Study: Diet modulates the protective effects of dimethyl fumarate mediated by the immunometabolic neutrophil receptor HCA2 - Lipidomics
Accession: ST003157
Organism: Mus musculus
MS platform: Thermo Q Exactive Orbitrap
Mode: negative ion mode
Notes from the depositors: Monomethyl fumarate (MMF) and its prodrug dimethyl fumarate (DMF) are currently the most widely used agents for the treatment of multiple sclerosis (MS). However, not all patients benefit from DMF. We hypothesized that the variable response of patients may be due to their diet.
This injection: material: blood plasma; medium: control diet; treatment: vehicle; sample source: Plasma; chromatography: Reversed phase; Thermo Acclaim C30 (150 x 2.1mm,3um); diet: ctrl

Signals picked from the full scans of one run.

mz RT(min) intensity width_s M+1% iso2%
725.879 19.54 7.8e4 99 40 -
902.840 19.54 5.4e4 64 - -
836.890 19.54 4.6e4 74 32 -
666.842 19.54 3.2e4 27 - -
782.835 19.59 1.6e5 87 14 39
684.918 19.59 7.5e4 93 - -
1146.817 19.59 5.3e4 73 - -
850.905 19.59 4.5e4 56 - -
730.860 19.59 3.7e4 54 - -
740.849 19.59 3.4e4 81 - -
758.872 19.59 3.3e4 86 - -
860.851 19.63 3.3e5 71 17 6
738.891 19.63 3.3e5 93 14 6
806.879 19.63 2.6e5 76 - -
874.867 19.63 2.1e5 71 - -
996.827 19.63 1.8e5 71 21 -
942.855 19.63 1.8e5 71 18 -
1010.843 19.63 1.3e5 84 20 -
918.810 19.63 1.1e5 69 - -
728.862 19.63 1.1e5 74 - -
796.850 19.63 8.8e4 76 - -
1078.830 19.63 8.2e4 74 22 -
648.856 19.63 8.0e4 80 - -
741.867 19.63 7.9e4 89 30 -
932.826 19.63 7.4e4 69 24 35
820.895 19.63 7.1e4 71 - -
994.823 19.63 6.3e4 16 58 -
1054.784 19.63 5.9e4 71 31 -
809.854 19.63 5.5e4 129 43 -
848.868 19.63 5.4e4 66 - -
782.916 19.63 4.5e4 85 - -
877.841 19.63 4.5e4 89 - -
898.829 19.63 4.4e4 74 - -
830.841 19.63 4.4e4 102 - -
755.881 19.63 4.1e4 71 - -
1068.797 19.63 3.7e4 93 - -
962.837 19.63 3.2e4 63 - -
826.860 19.63 3.2e4 106 - -
560.904 19.63 3.2e4 74 - -
724.875 19.68 6.4e5 91 - -
792.863 19.68 4.5e5 74 15 7
928.839 19.68 2.4e5 71 20 8
714.847 19.68 1.9e5 87 - -
850.822 19.68 1.4e5 71 - -
1064.815 19.68 1.0e5 106 - -
766.863 19.68 8.5e4 71 24 -
864.838 19.68 8.5e4 78 - -
986.799 19.68 8.3e4 99 - -
716.844 19.68 6.9e4 74 - -
700.914 19.68 6.6e4 76 - -
888.883 19.68 6.2e4 74 21 -
837.078 19.68 5.7e4 93 34 -
956.871 19.68 5.7e4 74 29 -
780.879 19.68 5.2e4 76 - -
768.903 19.68 5.1e4 125 - -
762.852 19.68 4.8e4 95 - -
905.067 19.68 4.7e4 74 - -
694.865 19.68 4.7e4 90 - -
671.907 19.68 4.6e4 76 44 -
714.930 19.68 4.2e4 83 - -
916.856 19.68 4.1e4 74 - -
1200.789 19.68 4.0e4 83 - -
1038.815 19.68 3.8e4 46 - -
970.828 19.68 3.7e4 75 - -
920.808 19.68 3.7e4 84 - -
690.885 19.68 3.6e4 79 - -
973.054 19.68 3.5e4 71 - -
704.819 19.68 3.5e4 80 - -
1214.807 19.68 3.3e4 71 - -
698.875 19.73 9.9e4 76 16 -
1045.843 19.73 5.9e4 39 - -
687.894 19.73 4.1e4 93 - -
594.883 19.73 3.3e4 72 - -
686.427 19.77 2.4e5 11 48 -
676.397 19.77 2.0e5 11 49 40
384.936 19.77 1.7e5 76 - -
714.458 19.77 1.5e5 11 53 -
704.429 19.77 1.1e5 11 47 -
658.395 19.77 1.1e5 14 - -
742.490 19.77 9.1e4 14 - -
438.099 19.77 8.9e4 16 - -
648.366 19.77 8.5e4 11 - -
700.479 19.77 7.2e4 14 - -
732.460 19.77 6.7e4 11 - -
666.368 19.77 6.5e4 16 - -
700.443 19.77 5.8e4 11 - -
1449.981 19.77 5.6e4 16 74 -
568.841 19.77 4.0e4 74 - -
565.558 19.77 3.9e4 121 - -
602.915 19.81 5.1e5 79 12 -
578.870 19.81 2.7e5 76 - -
510.882 19.81 2.0e5 76 9 -
316.948 19.81 1.7e5 75 7 -
605.891 19.81 1.2e5 141 - -
630.888 19.81 1.0e5 93 - -
660.874 19.81 9.2e4 93 - -
562.899 19.81 5.7e4 76 - -
398.951 19.81 4.4e4 75 - -
646.942 19.81 4.3e4 91 - -
604.872 19.81 4.0e4 67 - -
558.888 19.81 3.9e4 76 - -
551.917 19.81 3.4e4 67 - -
534.927 19.86 3.9e5 76 11 -
670.903 19.86 3.6e5 93 - -
592.886 19.86 9.6e4 76 - -
564.938 19.86 8.2e4 91 - -
524.898 19.86 7.1e4 75 - -
701.102 19.86 7.0e4 81 - -
636.830 19.86 4.0e4 73 - -
519.150 19.86 3.8e4 128 - -
658.893 19.86 3.7e4 89 - -
672.860 19.86 3.4e4 97 - -
494.912 19.86 3.2e4 74 - -
452.923 19.91 4.0e5 65 9 4
533.531 19.91 1.4e5 11 35 -
616.930 19.91 9.3e4 81 - -
1070.851 19.91 6.9e4 17 58 -
1092.903 19.95 1.7e5 11 94 -
466.939 19.95 1.6e5 68 10 -
1044.839 19.95 8.1e4 50 - -
548.942 19.95 6.8e4 68 - -
496.950 19.95 5.8e4 69 - -
1160.890 19.95 4.8e4 11 89 -
547.958 19.95 3.2e4 63 - -
378.154 20.00 1.4e5 68 - -
633.114 20.00 8.6e4 69 27 -
1118.920 20.00 4.3e4 11 - -
1167.907 20.00 3.9e4 27 - -
1066.889 20.04 1.3e5 8 70 -
537.902 20.09 1.0e5 114 - -
580.867 20.09 8.3e4 76 - -
1046.853 20.09 6.6e4 22 62 34
769.090 20.09 6.1e4 91 - -
619.905 20.09 4.5e4 78 - -
1119.907 20.14 1.8e5 25 73 -
676.397 20.14 1.2e5 11 - -
704.428 20.14 6.9e4 14 - -
311.202 20.14 4.8e4 208 - -
626.877 20.14 4.6e4 93 - -
972.862 20.14 4.1e4 22 - -
595.860 20.14 4.0e4 16 - -
644.904 20.14 3.9e4 91 - -
469.914 20.14 3.9e4 81 - -
1255.880 20.14 3.8e4 19 70 -
1094.895 20.18 9.3e4 30 40 -
512.879 20.18 6.1e4 76 - -
1187.894 20.18 5.6e4 22 75 -
1068.883 20.18 4.4e4 19 39 -
579.573 20.18 3.4e4 112 42 -
497.139 20.23 1.0e5 86 - -
442.895 20.23 5.9e4 68 - -
1022.852 20.23 3.7e4 16 65 -
330.964 20.23 3.6e4 76 - -
353.201 20.23 3.3e4 225 - -
1080.903 20.27 8.7e4 11 71 -
976.836 20.32 9.1e4 14 71 -
293.176 20.36 2.1e5 110 18 -
1390.052 20.36 1.0e5 16 83 36
978.850 20.41 3.2e5 13 73 -
899.735 20.41 7.8e4 11 59 -
438.098 20.41 7.4e4 34 - -
857.676 20.41 6.9e4 11 53 -
352.853 20.41 6.5e4 13 - -
366.869 20.41 5.6e4 13 - -
420.841 20.41 4.1e4 13 - -
975.768 20.41 3.2e4 13 74 -
949.751 20.45 4.5e4 16 69 -
952.836 20.50 1.9e5 11 71 -
1094.921 20.50 1.5e5 10 - -
686.425 20.50 9.3e4 24 46 12
1107.907 20.50 6.0e4 27 73 -
593.589 20.50 4.4e4 78 44 -
1162.907 20.50 4.0e4 10 - -
954.850 20.54 2.7e5 16 62 -
714.457 20.54 9.9e4 24 47 13
676.396 20.54 6.4e4 21 46 -
704.428 20.54 5.8e4 24 48 46
742.488 20.54 5.2e4 24 57 -
658.394 20.54 4.0e4 24 49 -
770.520 20.54 3.3e4 19 76 -
945.828 20.54 3.2e4 13 - -
656.886 20.59 4.5e5 16 12 -
602.914 20.59 3.6e5 16 11 -
724.873 20.59 2.7e5 16 12 -
670.902 20.59 2.1e5 16 13 -
928.835 20.59 2.0e5 19 48 -
578.869 20.59 1.9e5 13 - -
510.881 20.59 1.5e5 16 - -
738.889 20.59 1.4e5 16 - -
646.857 20.59 1.2e5 16 - -
565.126 20.59 9.9e4 89 - -
990.851 20.59 9.8e4 11 70 -
806.877 20.59 9.6e4 16 16 -
429.151 20.59 9.1e4 94 26 -
537.901 20.59 7.5e4 13 - -
561.562 20.59 6.9e4 11 - -
1257.895 20.59 6.8e4 18 83 -
616.929 20.59 6.6e4 16 - -
605.889 20.59 6.5e4 13 - -
592.885 20.59 6.5e4 16 - -
